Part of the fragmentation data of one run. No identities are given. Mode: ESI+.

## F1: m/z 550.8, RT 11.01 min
147.1 91
159.0 169
172.1 135
201.0 87
209.2 82
226.9 60
228.2 115
282.3 89
282.3 93
285.1 89
298.3 75
362.9 82
387.2 91
441.3 80
465.3 78
482.3 93
483.2 82
521.6 80
528.5 80
532.6 82
547.4 122
548.3 171
548.5 80
548.6 91
548.6 100
548.8 104
550.6 999

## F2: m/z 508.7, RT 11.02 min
71.9 13
102.9 15
125.1 12
227.0 24
231.1 12
257.3 10
257.3 11
270.3 19
271.0 11
284.3 12
306.9 12
307.0 10
355.8 10
371.2 17
439.2 22
441.0 11
441.3 17
443.4 12
491.5 10
499.4 14
505.1 11
505.4 13
505.5 11
506.6 47
507.1 13
508.3 17
508.6 999
508.9 14

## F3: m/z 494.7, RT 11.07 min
227.0 13
242.3 10
270.3 9
494.6 999

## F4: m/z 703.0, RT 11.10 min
135.0 103
159.0 401
177.1 95
227.0 999
228.0 84
249.9 76
306.9 86
321.9 78
327.0 80
362.9 222
425.9 80
430.9 789
431.9 76
432.9 160
433.0 84
442.9 76
494.6 76
498.9 191
504.7 76
522.6 94
566.9 248
567.9 138
635.9 75
669.5 78
670.0 76
699.6 134
700.6 107
701.5 97

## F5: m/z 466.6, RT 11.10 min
111.0 69
159.0 112
191.1 84
214.2 59
227.0 70
242.3 67
255.0 61
260.1 73
264.9 111
294.0 69
331.8 67
336.6 58
353.3 69
399.2 59
421.4 76
425.1 67
427.3 62
444.1 65
446.2 69
460.2 59
463.3 76
464.2 73
464.4 69
464.5 143
464.8 58
466.3 181
466.5 999
466.8 62

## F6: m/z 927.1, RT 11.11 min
159.0 64
227.0 205
242.9 62
243.9 110
277.2 64
328.9 66
371.2 72
388.9 62
420.9 63
430.9 92
437.9 69
439.9 66
447.9 82
477.8 62
480.5 60
487.9 77
494.6 999
495.6 405
496.6 79
508.6 60
566.9 62
634.9 77
702.9 63
728.8 70
783.4 63
923.0 86
924.0 112
924.9 62

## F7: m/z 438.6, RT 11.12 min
141.2 6
173.1 6
187.2 7
189.8 6
190.9 6
214.3 10
215.3 6
234.9 6
240.3 6
265.0 6
279.2 6
288.3 6
291.0 6
339.1 6
344.8 9
371.2 18
383.4 6
395.3 6
402.4 6
406.2 7
409.5 7
435.1 6
436.4 6
436.5 6
438.2 7
438.4 10
438.5 999
438.8 7

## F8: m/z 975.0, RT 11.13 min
159.0 93
162.1 91
192.8 97
227.0 999
277.0 87
348.9 93
362.9 292
430.9 149
438.5 91
446.9 87
456.3 101
489.9 110
494.6 304
495.6 147
498.9 228
537.3 165
547.4 87
566.9 89
579.3 112
634.9 110
650.4 89
667.3 93
669.2 95
702.9 165
703.9 114
764.0 89
838.9 91
928.7 103

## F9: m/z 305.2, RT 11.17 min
63.2 34
185.0 45
195.1 50
202.0 38
204.1 38
207.1 37
209.7 45
213.1 50
225.2 39
238.9 34
245.9 40
246.1 33
248.1 32
259.3 43
259.3 43
261.2 38
268.5 48
303.1 32
303.1 34
305.2 999
305.2 204
305.3 34
305.3 67

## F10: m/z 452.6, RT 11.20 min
55.4 21
159.0 30
179.0 26
185.0 23
214.3 21
226.9 40
252.8 20
256.3 21
259.0 21
261.0 37
290.0 20
291.2 24
310.9 20
318.9 21
320.9 26
336.8 25
370.8 20
383.5 20
387.2 38
397.8 21
409.2 20
424.3 22
436.4 22
448.0 21
450.3 29
452.4 34
452.5 999
452.6 33

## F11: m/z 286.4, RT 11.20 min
62.6 76
92.5 45
119.1 70
142.2 55
155.2 61
155.9 86
219.9 68
239.3 70
268.3 57
269.2 53
284.1 52
284.2 57
284.3 45
284.3 111
286.1 61
286.3 999

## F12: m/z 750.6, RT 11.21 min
139.1 106
159.0 312
185.9 119
236.1 104
242.9 136
252.9 110
298.9 98
320.9 180
346.8 155
387.2 93
409.2 185
444.3 104
470.4 131
494.6 119
498.9 117
661.5 112
686.4 102
693.3 136
694.4 108
709.4 999
710.4 356
711.4 276
712.4 212
746.8 348
747.8 246
748.6 163
748.8 178
750.5 95

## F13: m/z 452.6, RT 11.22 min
101.0 21
111.1 17
198.2 19
254.3 17
257.3 18
258.3 21
262.0 24
278.2 20
285.0 22
294.9 18
305.2 17
311.1 17
320.9 28
336.8 21
342.6 21
352.8 17
385.2 18
403.3 18
404.9 17
412.3 23
414.3 19
415.3 19
424.4 18
450.5 29
452.3 27
452.4 19
452.5 999
452.9 22

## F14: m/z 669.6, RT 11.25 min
72.0 25
135.1 25
137.6 21
173.2 22
214.1 23
227.0 183
243.2 21
294.9 22
340.2 26
360.3 22
362.9 121
378.9 22
396.6 34
430.9 154
498.9 47
537.9 38
566.9 22
585.3 34
634.9 29
640.4 47
667.4 32
667.5 45
668.0 24
669.3 33
669.4 37
669.5 999
669.6 33
670.0 687

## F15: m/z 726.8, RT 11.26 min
159.0 76
184.9 89
227.0 206
236.2 153
242.9 102
252.9 86
259.9 91
284.8 87
320.9 199
320.9 80
352.9 106
389.1 84
420.9 76
488.4 279
494.6 80
521.2 76
522.6 136
557.8 97
558.9 82
594.8 80
595.4 76
643.5 95
657.4 84
685.4 999
686.4 579
687.4 190
688.4 82
726.6 223

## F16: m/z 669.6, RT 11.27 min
159.0 45
214.2 26
227.0 157
235.1 29
283.3 34
301.2 24
311.3 32
330.2 25
362.9 51
409.2 22
430.9 129
498.9 70
631.5 22
634.3 25
647.6 22
648.8 26
666.4 26
666.6 27
667.0 51
667.6 29
667.7 24
667.7 35
669.3 24
669.5 999
669.6 28
669.7 45
669.9 29
670.0 785

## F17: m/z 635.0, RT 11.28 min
79.8 124
103.6 98
117.4 85
121.7 91
159.0 408
160.0 104
184.9 100
219.2 96
226.9 163
227.0 999
227.0 104
227.9 91
255.1 89
282.3 98
294.9 165
297.3 85
362.9 908
367.8 89
375.2 98
394.1 89
430.9 676
431.9 113
515.2 98
559.6 126
599.8 91
631.4 93
632.5 109
633.4 235

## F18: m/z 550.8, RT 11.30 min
109.1 86
171.1 85
256.3 70
287.3 68
297.3 79
309.3 86
363.2 72
485.3 97
497.3 999
498.3 229
499.3 72
507.6 74
508.5 74
510.0 90
541.0 76
547.4 74
547.4 81
547.9 117
548.3 86
548.4 83
548.4 72
548.6 115
548.9 157
550.4 115
550.4 81
550.6 74
550.6 702
551.0 70

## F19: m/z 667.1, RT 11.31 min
104.8 129
108.3 144
142.5 208
159.0 407
218.1 149
227.0 999
227.0 205
232.9 120
243.2 167
294.9 138
302.7 182
311.3 146
362.9 445
369.3 132
388.9 120
392.3 135
430.4 123
430.9 357
431.0 123
434.4 135
498.9 211
600.4 123
664.4 132
665.3 123
665.4 155
666.9 164
667.0 199
667.4 164

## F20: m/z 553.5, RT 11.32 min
441.2 114
442.2 30
497.3 999
498.3 524
499.3 77
500.3 42
515.3 32
550.6 204
551.2 39
551.4 73
551.6 178
553.4 69

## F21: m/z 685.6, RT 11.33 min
107.0 44
155.1 36
159.0 51
185.1 36
226.9 83
231.2 38
258.9 39
291.1 38
327.2 43
336.9 39
343.2 48
402.8 44
416.9 39
446.4 40
482.8 36
488.9 39
498.9 36
523.6 37
553.3 45
608.7 39
654.4 53
665.4 36
682.4 38
682.6 37
683.4 59
685.4 999
685.5 50
685.7 41

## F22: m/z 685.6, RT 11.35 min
63.2 31
159.0 35
227.0 100
243.2 31
272.2 46
311.2 35
349.3 31
351.1 30
362.9 35
379.9 33
407.1 30
431.9 32
441.2 37
447.9 35
462.7 43
497.3 37
498.9 35
527.9 36
566.9 30
617.0 30
636.9 47
639.5 31
652.9 34
664.4 31
683.4 87
685.4 999
685.6 34
685.6 31

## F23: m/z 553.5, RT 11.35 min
159.0 61
184.9 58
226.9 69
228.2 69
254.3 75
261.0 57
282.3 57
295.8 63
300.3 80
403.2 63
430.9 52
441.2 63
456.3 55
494.6 155
497.3 999
498.3 324
499.3 171
500.3 52
533.0 54
540.7 55
550.6 464
551.4 135
551.6 214
553.3 59
553.3 109
553.4 177
553.6 62
553.6 80

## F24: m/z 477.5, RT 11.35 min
174.9 162
219.1 169
226.2 187
226.9 162
251.0 143
256.3 158
256.3 191
275.2 173
362.9 224
381.3 129
390.2 184
398.2 176
412.1 158
419.2 239
420.2 165
438.5 176
441.3 191
441.3 165
445.3 143
461.0 143
469.1 129
474.3 195
474.3 110
474.5 151
474.8 143
475.3 511
475.8 158
477.4 999

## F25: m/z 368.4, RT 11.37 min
192.0 37
252.9 37
282.3 999
283.3 156
298.3 38
301.2 48
308.3 120
312.3 63
326.3 576
327.3 137
366.1 30
366.2 36
368.4 995
368.4 117

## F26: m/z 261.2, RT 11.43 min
103.7 57
118.0 56
124.2 79
179.0 52
198.0 65
198.9 64
214.1 60
218.1 53
259.2 73
259.3 148
261.0 68
261.1 999

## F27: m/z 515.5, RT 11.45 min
63.7 21
123.2 23
124.1 21
193.1 481
195.1 32
227.0 80
237.1 414
238.1 40
239.1 21
242.9 31
271.3 29
283.2 23
311.9 22
313.0 23
345.7 21
378.9 25
401.0 31
417.3 27
481.8 24
493.0 24
512.5 29
512.5 21
513.3 26
513.4 22
513.5 45
515.4 111
515.4 999
515.5 47

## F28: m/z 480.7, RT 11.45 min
63.5 44
96.1 38
161.1 30
200.2 45
210.1 48
232.0 34
235.1 34
242.3 32
254.1 34
254.3 45
255.3 40
256.3 51
267.3 32
268.3 34
282.3 34
371.2 38
413.0 34
441.3 34
460.4 33
462.4 36
465.5 33
477.4 34
477.5 31
478.3 31
478.4 34
478.5 36
480.5 999
480.8 36

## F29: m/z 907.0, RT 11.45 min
159.0 167
171.1 95
200.9 86
227.0 999
228.0 90
236.0 82
242.9 88
266.0 84
280.9 90
294.9 84
327.2 104
362.9 387
430.9 181
432.9 90
494.6 142
495.6 147
498.9 108
522.6 99
565.8 104
566.9 222
634.9 325
638.8 90
642.5 97
702.9 109
770.9 212
838.8 99
871.8 90
903.6 126

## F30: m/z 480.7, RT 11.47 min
130.0 33
157.3 35
226.3 44
228.6 33
229.2 36
230.3 29
242.3 24
242.9 32
245.1 40
271.3 37
295.1 49
301.2 32
313.2 29
319.2 50
343.2 29
439.3 38
441.3 35
441.3 62
442.3 39
443.3 32
477.5 36
478.3 48
478.4 49
480.3 23
480.5 999
480.6 31

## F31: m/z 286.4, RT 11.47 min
204.6 82
216.9 66
237.1 66
240.2 81
242.9 86
246.9 90
268.3 88
284.3 280
284.3 242
286.3 101
286.3 999

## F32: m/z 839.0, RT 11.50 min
159.0 108
162.1 64
174.9 64
193.1 74
201.0 87
227.0 999
229.0 80
229.1 57
264.6 58
362.9 319
385.2 58
430.9 204
431.3 76
441.3 67
471.3 66
498.9 110
521.3 60
566.9 325
567.9 61
569.4 64
634.9 264
687.6 66
702.9 245
704.9 64
770.9 144
801.0 67
838.8 64
838.9 68

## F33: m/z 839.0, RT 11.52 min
101.8 97
159.0 328
159.0 89
175.1 91
181.8 91
226.8 100
226.8 118
227.0 999
242.9 102
352.9 87
377.3 114
430.9 518
498.9 317
499.0 108
521.2 108
522.6 87
537.4 91
560.4 97
566.9 601
568.9 91
634.9 257
635.9 95
702.9 357
703.9 151
770.9 114
771.9 89
835.6 91
838.8 131

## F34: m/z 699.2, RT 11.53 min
66.2 86
91.4 93
159.0 207
214.2 100
227.0 999
227.9 82
266.0 77
288.9 77
311.3 261
339.3 91
356.9 80
357.1 95
362.9 197
430.9 539
431.9 118
498.9 134
560.9 77
566.9 458
567.9 98
634.9 152
664.4 88
681.2 86
696.0 91
696.6 118
697.6 100
699.0 500
699.5 191
699.5 91

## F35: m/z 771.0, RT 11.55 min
91.0 89
125.9 95
159.0 388
195.1 102
205.3 100
217.0 95
227.0 999
228.0 168
357.2 89
362.9 417
423.8 93
430.9 541
439.7 93
469.4 100
495.6 135
498.9 601
499.9 131
532.8 83
566.9 149
567.9 124
634.9 120
673.9 118
688.5 85
698.5 110
702.9 91
752.6 93
755.7 89
769.2 100

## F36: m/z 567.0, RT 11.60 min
146.0 90
153.3 101
159.0 779
160.0 97
161.0 84
164.0 84
222.1 109
227.0 711
242.9 92
268.3 95
273.3 88
281.3 99
282.3 92
284.3 99
294.9 269
296.3 95
322.2 84
362.9 999
363.9 201
364.9 113
395.1 88
430.9 397
434.0 99
435.1 84
480.5 95
487.3 109
565.3 86
566.6 212

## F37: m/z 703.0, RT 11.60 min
136.5 54
159.0 376
217.1 53
227.0 999
253.2 59
289.1 54
289.9 67
294.9 168
362.9 296
363.9 63
379.8 54
430.9 552
431.9 69
462.4 58
495.3 74
498.9 190
566.9 74
567.9 65
669.5 147
670.0 65
679.1 64
699.0 140
699.5 151
700.0 146
700.5 59
700.7 98
701.4 159
702.7 58

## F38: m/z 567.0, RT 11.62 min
72.8 107
91.0 122
122.4 87
159.0 441
162.9 124
166.1 111
227.0 999
228.0 95
228.9 91
269.3 107
282.3 138
282.3 181
294.9 307
310.3 99
341.2 161
343.3 93
362.9 618
363.9 179
430.9 640
497.3 260
498.3 87
533.8 93
564.4 117
564.6 177
565.3 109
565.3 87
565.4 109
567.4 91

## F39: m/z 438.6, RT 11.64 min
135.1 25
159.0 17
176.0 17
201.0 17
214.3 30
227.0 23
265.9 17
269.9 19
280.1 19
281.7 21
303.1 18
304.1 17
307.2 18
317.1 20
321.9 16
352.7 22
355.0 18
356.4 18
370.2 17
371.2 41
372.2 34
373.1 20
375.2 22
407.2 18
436.4 17
438.2 30
438.4 21
438.5 999

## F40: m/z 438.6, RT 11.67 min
135.0 26
145.0 30
152.7 26
170.4 34
175.0 26
214.3 26
227.0 66
239.0 29
240.3 39
243.9 33
244.9 30
254.0 28
258.9 28
301.0 27
303.0 26
321.9 26
352.4 33
369.8 33
371.2 58
372.2 33
389.8 33
400.8 33
420.0 26
436.2 26
438.2 55
438.3 30
438.5 999
438.6 50

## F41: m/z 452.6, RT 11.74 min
87.7 50
154.8 50
159.5 49
161.9 38
187.0 80
212.2 40
228.3 44
229.3 38
242.3 40
249.9 35
252.9 43
254.3 47
268.8 43
272.4 36
289.1 38
315.2 40
317.2 36
379.0 50
401.5 55
407.3 35
407.4 41
437.0 36
452.5 42
452.5 999
452.6 112
452.8 37

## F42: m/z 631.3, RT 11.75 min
99.8 78
159.0 252
159.0 103
167.2 65
227.0 999
306.9 77
362.9 360
363.9 98
430.9 455
431.9 83
462.9 80
463.2 65
464.8 67
466.6 65
488.5 67
496.9 68
498.9 215
566.9 67
599.4 70
628.4 145
628.5 73
629.4 67
629.5 107
629.6 80
629.6 87
631.1 203
631.3 70
631.4 90

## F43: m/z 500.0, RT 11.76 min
61.9 66
135.6 53
159.0 250
184.9 98
189.2 44
204.8 55
227.0 999
228.0 57
263.2 58
271.3 49
271.9 44
294.9 116
303.1 50
320.9 48
326.7 43
357.1 43
362.9 284
388.9 43
395.7 62
430.9 146
495.6 44
495.6 48
496.4 54
496.6 370
497.3 44
497.4 46
497.6 297
500.4 43

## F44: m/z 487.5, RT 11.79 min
96.1 14
122.1 14
163.1 14
166.3 13
191.1 14
215.8 15
216.9 26
226.9 36
251.2 16
258.9 17
259.2 190
260.2 60
279.0 14
285.8 13
292.2 14
337.1 14
421.2 19
443.3 14
450.4 13
481.2 16
484.7 14
485.3 44
485.3 24
485.8 14
485.8 23
487.4 999
487.5 22
487.7 14

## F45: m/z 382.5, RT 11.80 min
84.3 63
130.1 63
156.1 60
158.2 55
159.2 77
175.0 58
215.0 79
260.0 63
308.3 74
340.3 58
342.2 55
380.4 55
381.0 73
382.3 55
382.4 999

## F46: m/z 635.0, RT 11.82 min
159.0 431
226.1 105
227.0 999
228.0 124
277.5 92
293.0 124
294.9 98
310.3 88
362.0 105
362.9 672
430.8 121
430.9 737
431.0 94
431.9 153
457.9 96
498.9 157
499.9 92
500.4 96
559.4 101
566.9 94
570.3 90
596.5 101
602.6 88
631.5 92
633.1 222
633.4 170
635.1 132
635.4 88

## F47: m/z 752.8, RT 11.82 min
87.5 115
112.2 115
159.0 209
193.1 95
220.9 103
227.0 333
236.1 97
242.9 95
254.1 99
340.3 160
353.8 108
455.3 117
494.6 128
496.4 173
498.9 108
548.8 97
660.0 108
702.9 108
707.7 101
709.4 999
710.4 643
711.4 529
712.4 218
734.7 122
748.8 101
749.5 203
750.5 122
752.5 146

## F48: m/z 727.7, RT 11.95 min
151.1 113
227.0 222
269.0 102
294.9 109
308.2 102
320.9 95
327.1 97
329.2 109
362.9 113
385.2 99
389.8 104
409.2 192
430.9 99
440.9 95
474.4 102
485.4 104
494.6 99
502.9 104
537.5 116
587.1 106
590.5 116
685.4 479
686.4 234
724.3 104
725.2 134
725.6 150
727.5 999
728.0 527

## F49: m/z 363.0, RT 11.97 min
91.0 32
91.0 32
134.6 31
151.1 32
153.1 33
157.6 33
158.0 44
158.9 44
159.0 999
160.0 35
175.0 43
217.3 39
227.0 908
229.0 34
229.1 40
263.1 32
298.0 38
358.3 39
360.1 35
360.2 42
360.2 38
360.3 33
361.1 39
361.2 63
362.7 43
363.2 100
363.2 36
363.2 53

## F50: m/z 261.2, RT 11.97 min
157.2 82
191.0 70
236.9 82
258.3 80
259.1 149
259.2 72
259.3 98
261.0 80
261.1 999
261.5 54

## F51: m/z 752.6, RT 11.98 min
176.9 79
226.9 73
229.0 64
242.3 62
326.9 77
371.3 55
414.0 62
498.9 80
550.1 58
611.2 71
669.5 57
693.4 104
694.4 59
695.3 75
695.4 124
709.4 999
710.1 57
710.2 62
710.4 361
711.4 606
712.4 175
713.4 122
713.4 76
748.8 66
749.5 62
750.4 79
752.4 57
752.6 222

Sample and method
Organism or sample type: Cyanobacteria
Mass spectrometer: maXis
Preparation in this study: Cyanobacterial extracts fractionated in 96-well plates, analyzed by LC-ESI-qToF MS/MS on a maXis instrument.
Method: LC-ESI-qToF MS/MS, maXis
Dataset: Cyanobacteria
